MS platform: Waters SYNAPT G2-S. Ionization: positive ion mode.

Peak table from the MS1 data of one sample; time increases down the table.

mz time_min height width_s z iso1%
306.0799 7.27 2.5e3 12 - -
228.9520 7.33 3.3e3 28 - -
133.0316 7.41 3.0e3 20 - -
158.1176 7.47 2.8e3 44 - -
195.0363 7.60 3.4e3 20 - -
799.2445 7.68 5.0e3 36 1 72
141.0482 7.68 4.2e3 20 - -
282.0667 7.68 2.3e3 20 - -
178.1437 7.68 1.9e3 28 - -
200.1214 7.74 9.1e3 16 - -
230.1861 7.74 4.5e3 12 - -
229.1545 7.74 3.6e3 52 - -
244.1110 7.74 2.4e3 16 - -
137.0710 7.80 7.1e3 15 - -
276.1800 7.80 6.7e3 15 - -
281.1059 7.88 1.4e4 20 1 17
237.1164 7.88 7.9e3 16 1 14
201.9337 7.88 4.9e3 48 - -
364.9032 7.88 3.7e3 33 - -
348.9295 7.88 2.8e3 36 - -
178.0431 7.88 2.5e3 16 - -
120.1021 7.93 1.2e5 16 1 6
138.0551 7.93 7.4e4 21 1 7
102.0915 7.93 4.8e4 16 1 6
134.1177 7.93 3.5e3 36 - -
420.1165 7.93 3.3e3 12 - -
279.0949 7.93 2.5e3 28 1 15
119.1182 7.93 2.3e3 16 - -
262.1644 8.01 4.8e4 17 1 12
122.0713 8.01 1.7e4 17 1 7
382.1611 8.01 1.6e4 17 1 19
144.0479 8.01 1.4e4 17 - -
338.1714 8.01 1.2e4 17 1 19
265.1114 8.01 5.0e3 17 - -
212.1030 8.01 1.9e3 20 - -
435.9822 8.01 1.9e3 32 - -
332.9554 8.01 1.8e3 28 - -
174.1125 8.01 1.6e3 20 - -
169.9858 8.01 1.6e3 48 - -
495.9247 8.01 1.5e3 33 - -
204.1230 8.07 1.4e5 17 1 9
145.0497 8.07 1.6e4 17 1 8
160.0969 8.07 7.3e3 20 - -
281.0485 8.07 3.2e3 23 1 13
185.9598 8.07 2.7e3 52 - -
233.0632 8.07 2.5e3 20 - -
398.0314 8.07 2.4e3 36 - -
311.1168 8.07 1.9e3 20 - -
473.9351 8.07 1.6e3 33 - -
216.0545 8.07 1.6e3 17 - -
141.0660 8.07 1.6e3 28 - -
833.0097 8.07 1.5e3 28 - -
136.0757 8.15 1.8e4 15 1 8
119.0492 8.15 1.0e4 15 1 11
773.0727 8.15 9.8e3 20 1 20
123.0442 8.15 9.5e3 15 - -
413.9998 8.15 9.4e3 25 - -
165.0547 8.15 8.5e3 15 1 11
182.0813 8.15 4.8e3 15 - -
539.0184 8.15 4.5e3 20 - -
811.0291 8.15 4.2e3 20 - -
401.2496 8.15 3.4e3 17 - -
523.0440 8.15 3.4e3 20 1 17
273.0182 8.15 2.5e3 25 - -
124.0243 8.15 2.3e3 65 - -
175.0534 8.15 2.2e3 20 - -
795.0563 8.15 1.8e3 24 1 20
415.9978 8.15 1.7e3 25 - -
848.9826 8.15 1.6e3 28 - -
118.0651 8.15 1.5e3 23 - -
126.0221 8.21 6.9e4 20 1 3
108.0115 8.21 1.3e4 20 1 4
288.9841 8.21 7.6e3 20 - -
251.0364 8.21 5.3e3 20 - -
163.9692 8.21 5.2e3 36 - -
376.0500 8.21 4.8e3 20 - -
501.0638 8.21 4.4e3 17 - -
163.9782 8.21 4.1e3 20 - -
148.0042 8.21 3.4e3 25 - -
789.0454 8.21 3.3e3 20 1 29
626.0784 8.21 2.9e3 17 - -
273.0057 8.21 2.7e3 25 1 26
188.1283 8.21 2.6e3 17 - -
832.2371 8.27 9.6e3 56 1 78
148.0971 8.27 2.7e3 20 - -
398.0193 8.27 2.3e3 28 - -
200.1279 8.27 2.1e3 15 - -
355.0691 8.27 1.9e3 68 - -
169.1340 8.27 1.8e3 28 - -
194.1538 8.27 1.5e3 52 - -
758.2187 8.35 1.2e4 81 1 67
168.0440 8.35 3.4e3 16 - -
344.0315 8.35 3.0e3 16 - -
205.0678 8.35 2.4e3 25 - -
123.0552 8.35 2.2e3 16 - -
469.0442 8.35 1.7e3 15 - -
762.2152 8.35 1.6e3 43 1 50
203.0526 8.41 2.0e4 21 1 7
130.0863 8.41 3.6e3 16 - -
202.0686 8.41 2.2e3 25 - -
